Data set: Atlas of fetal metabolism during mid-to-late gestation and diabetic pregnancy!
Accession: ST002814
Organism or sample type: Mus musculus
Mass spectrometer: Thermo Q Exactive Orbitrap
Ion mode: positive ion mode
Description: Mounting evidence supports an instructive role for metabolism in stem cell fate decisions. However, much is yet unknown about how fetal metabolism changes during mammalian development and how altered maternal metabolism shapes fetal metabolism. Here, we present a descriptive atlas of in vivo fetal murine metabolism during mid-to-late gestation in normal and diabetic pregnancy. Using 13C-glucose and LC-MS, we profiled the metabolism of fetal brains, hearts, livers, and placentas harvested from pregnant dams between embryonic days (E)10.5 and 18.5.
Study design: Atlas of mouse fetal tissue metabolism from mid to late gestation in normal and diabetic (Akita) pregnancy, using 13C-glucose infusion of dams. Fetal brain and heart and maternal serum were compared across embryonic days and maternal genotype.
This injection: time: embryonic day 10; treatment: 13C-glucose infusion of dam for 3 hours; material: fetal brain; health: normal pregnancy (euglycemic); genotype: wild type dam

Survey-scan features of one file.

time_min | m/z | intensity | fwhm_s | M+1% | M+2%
13.59 | 279.0926 | 3.7e3 | 46 | - | -
13.59 | 238.8978 | 3.3e3 | 36 | - | -
13.64 | 104.0821 | 1.3e4 | 43 | - | -
13.64 | 242.9066 | 4.9e3 | 74 | - | -
13.64 | 118.0820 | 4.5e3 | 203 | - | -
13.64 | 221.0231 | 3.4e3 | 25 | - | -
13.70 | 164.1280 | 4.4e3 | 21 | - | -
13.77 | 212.0156 | 2.7e4 | 18 | - | -
13.77 | 306.8514 | 1.0e4 | 25 | - | -
13.77 | 320.9272 | 7.1e3 | 50 | - | -
13.77 | 469.0196 | 5.9e3 | 14 | - | -
13.77 | 156.1382 | 3.6e3 | 32 | - | -
13.77 | 132.0767 | 3.5e3 | 60 | - | -
13.82 | 274.9587 | 7.1e4 | 25 | - | -
13.82 | 262.8876 | 6.6e4 | 25 | - | -
13.82 | 212.0602 | 4.8e4 | 85 | - | -
13.82 | 279.9142 | 3.9e4 | 25 | - | -
13.82 | 284.8695 | 3.1e4 | 25 | - | -
13.82 | 145.1082 | 1.0e4 | 32 | - | -
13.82 | 360.9054 | 9.3e3 | 29 | - | -
13.82 | 325.8958 | 7.9e3 | 25 | - | -
13.82 | 344.9278 | 6.1e3 | 18 | - | -
13.82 | 366.9098 | 6.1e3 | 22 | - | -
13.82 | 171.0883 | 5.9e3 | 43 | - | -
13.82 | 240.9975 | 5.8e3 | 193 | - | -
13.82 | 278.8612 | 5.6e3 | 18 | - | -
13.82 | 325.8836 | 5.0e3 | 14 | - | -
13.82 | 202.9177 | 3.9e3 | 46 | - | -
13.82 | 101.0601 | 3.3e3 | 36 | - | -
13.88 | 300.8431 | 6.8e3 | 22 | - | -
13.88 | 123.0072 | 5.8e3 | 227 | - | -
13.88 | 490.8920 | 5.0e3 | 18 | - | -
13.88 | 284.9875 | 4.7e3 | 169 | - | -
13.88 | 249.1957 | 4.0e3 | 77 | - | -
13.88 | 140.9970 | 3.9e3 | 39 | - | -
13.88 | 246.2425 | 3.8e3 | 46 | - | -
13.88 | 188.9576 | 3.8e3 | 18 | - | -
13.88 | 380.1907 | 3.6e3 | 74 | - | -
13.94 | 120.1020 | 5.7e3 | 92 | - | -
14.00 | 118.1003 | 5.7e3 | 109 | - | -
